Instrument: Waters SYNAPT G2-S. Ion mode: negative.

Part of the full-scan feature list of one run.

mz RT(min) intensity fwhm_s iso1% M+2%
529.062 5.98 1.0e3 15 35 -
183.102 5.98 8.4e2 6 - -
378.157 5.98 8.2e2 15 - -
421.157 5.98 7.1e2 11 - -
285.040 5.98 6.8e2 14 - -
199.996 5.98 5.4e2 22 - -
367.137 5.98 5.2e2 9 - -
391.148 5.98 4.4e2 13 - -
411.164 5.98 4.0e2 17 - -
321.009 5.98 3.8e2 14 - -
388.178 5.99 5.6e3 4 - -
199.133 5.99 4.4e3 6 11 -
267.123 5.99 2.6e3 4 - -
281.139 5.99 2.4e3 9 24 -
155.108 5.99 2.2e3 4 - -
525.030 5.99 1.8e3 31 23 -
364.178 5.99 1.6e3 5 - -
250.111 5.99 1.6e3 12 - -
362.145 5.99 1.6e3 5 38 -
299.055 5.99 1.3e3 4 - -
403.159 5.99 1.2e3 7 - -
545.140 5.99 1.0e3 4 - -
137.097 5.99 8.0e2 3 - -
313.164 5.99 7.5e2 16 - -
193.035 5.99 7.1e2 5 - -
154.006 5.99 6.9e2 5 - -
199.098 5.99 6.6e2 5 - -
455.187 5.99 6.3e2 7 - -
327.107 5.99 5.9e2 14 - -
197.996 5.99 5.1e2 7 - -
443.226 5.99 5.1e2 11 - -
330.136 5.99 4.9e2 6 - -
444.165 5.99 4.8e2 6 - -
405.209 5.99 4.4e2 8 - -
527.046 5.99 4.1e2 12 - -
456.963 5.99 3.6e2 5 - -
285.170 6.01 1.3e3 4 - -
486.176 6.01 1.3e3 4 - -
319.048 6.01 1.1e3 8 - -
342.134 6.01 1.0e3 11 31 -
